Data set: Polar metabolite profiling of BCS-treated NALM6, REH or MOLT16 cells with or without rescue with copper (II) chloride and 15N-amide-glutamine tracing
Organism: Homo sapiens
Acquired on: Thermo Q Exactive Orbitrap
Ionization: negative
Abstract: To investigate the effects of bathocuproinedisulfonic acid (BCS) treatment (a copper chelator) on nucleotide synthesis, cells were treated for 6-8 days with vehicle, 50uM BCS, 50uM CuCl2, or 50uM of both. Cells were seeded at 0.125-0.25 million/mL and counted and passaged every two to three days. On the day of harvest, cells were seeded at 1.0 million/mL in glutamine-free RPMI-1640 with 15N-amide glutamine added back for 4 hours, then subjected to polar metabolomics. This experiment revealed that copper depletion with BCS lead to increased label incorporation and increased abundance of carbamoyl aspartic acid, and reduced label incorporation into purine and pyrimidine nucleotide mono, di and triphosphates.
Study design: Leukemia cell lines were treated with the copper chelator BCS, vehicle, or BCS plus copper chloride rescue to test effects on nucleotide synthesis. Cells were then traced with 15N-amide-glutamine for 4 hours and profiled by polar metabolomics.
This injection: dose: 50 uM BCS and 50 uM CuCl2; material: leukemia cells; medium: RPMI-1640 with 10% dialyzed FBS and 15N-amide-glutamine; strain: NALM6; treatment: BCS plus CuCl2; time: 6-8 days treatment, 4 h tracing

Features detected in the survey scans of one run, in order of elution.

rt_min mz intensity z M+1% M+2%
0.37 166.056 3.4e5 - - -
0.65 166.056 3.5e5 - - -
0.83 81.046 4.8e5 - - -
0.83 132.058 2.3e5 - - -
0.83 148.053 1.5e5 - - -
0.83 163.064 1.3e5 - - -
0.83 121.054 1.2e5 - - -
1.01 166.056 3.4e5 - - -
1.09 166.056 3.5e5 - - -
1.66 747.519 1.0e6 1 58 21
1.66 819.520 5.8e5 1 45 -
1.66 773.535 5.2e5 1 59 -
1.66 745.504 2.4e5 - - -
1.66 821.533 2.4e5 1 41 24
1.66 865.504 2.1e5 1 58 -
1.66 771.519 1.3e5 1 55 -
1.66 130.043 1.2e5 - - -
1.69 788.547 1.4e6 1 47 15
1.69 883.536 1.0e6 1 51 -
1.69 834.530 5.9e5 1 83 -
1.69 786.531 5.8e5 1 47 -
1.69 812.546 5.7e5 1 54 21
1.69 861.551 5.4e5 1 53 -
1.69 836.545 4.6e5 1 51 -
1.69 810.531 4.2e5 1 60 -
1.69 863.566 2.7e5 1 45 20
1.69 534.303 2.5e5 1 24 -
1.69 393.769 2.5e5 - - -
1.69 838.561 2.1e5 1 43 -
1.69 833.521 1.9e5 - - -
1.69 859.534 1.8e5 - - -
1.69 98.398 1.7e5 - - -
1.69 784.515 1.3e5 - - -
1.69 867.517 1.2e5 1 39 -
1.70 484.306 8.2e5 1 25 5
1.70 465.305 1.3e5 1 35 -
1.71 654.304 1.6e6 1 33 5
1.71 766.541 1.2e6 - - -
1.71 760.515 6.4e5 1 45 -
1.71 339.200 6.0e5 1 22 -
1.71 312.291 5.6e5 - - -
1.71 857.520 3.7e5 1 51 -
1.71 284.260 3.3e5 - - -
1.71 434.309 2.9e5 1 26 -
1.71 768.552 2.5e5 1 35 -
1.71 742.541 2.3e5 - - -
1.71 332.175 2.0e5 - - -
1.71 945.356 1.5e5 1 51 -
1.73 311.169 1.4e6 1 20 -
1.73 764.525 5.1e5 1 49 -
1.73 750.546 3.0e5 - - -
1.73 740.524 1.3e5 - - -
1.73 394.271 1.3e5 - - -
1.73 889.575 1.2e5 - - -
1.73 893.575 1.2e5 - - -
1.73 536.506 1.2e5 1 39 -
1.75 325.185 2.2e6 1 21 4
1.75 265.148 7.2e5 1 16 -
1.75 626.272 3.0e5 - - -
1.75 328.287 2.2e5 1 21 -
1.75 473.283 1.4e5 - - -
1.76 298.943 8.8e5 - - -
1.76 132.058 6.2e5 - - -
1.76 297.154 6.0e5 1 15 -
1.76 171.069 3.4e5 - - -
1.76 120.058 3.4e5 - - -
1.76 148.053 3.2e5 - - -
1.76 866.556 2.7e5 - - -
1.76 282.281 2.5e5 1 31 -
1.76 723.518 2.1e5 - - -
1.76 124.053 1.8e5 - - -
1.76 378.817 1.8e5 - - -
1.76 426.987 1.6e5 - - -
1.76 111.058 1.5e5 - - -
1.76 136.053 1.4e5 - - -
1.76 303.234 1.3e5 - - -
1.76 267.233 1.3e5 - - -
1.78 281.249 1.1e6 - - -
1.78 279.233 2.0e5 - - -
1.78 820.572 2.3e6 1 51 -
1.78 152.990 2.2e6 1 6 -
1.78 332.006 2.1e6 - - -
1.78 334.018 1.8e6 - - -
1.78 364.986 1.3e6 - - -
1.78 818.557 9.6e5 1 55 -
1.78 868.572 8.3e5 1 51 -
1.78 275.980 7.4e5 - - -
1.78 870.588 7.3e5 1 47 -
1.78 379.032 6.8e5 1 16 -
1.78 767.544 6.4e5 - - -
1.78 844.572 6.0e5 1 48 -
1.78 379.027 4.7e5 1 23 -
1.78 423.021 4.5e5 - - -
1.78 447.135 3.8e5 - - -
1.78 850.001 3.4e5 1 43 -
1.78 738.510 2.9e5 - - -
1.78 168.967 2.8e5 - - -
1.78 746.513 2.7e5 - - -
1.78 422.959 2.4e5 - - -
1.78 378.974 2.1e5 - - -
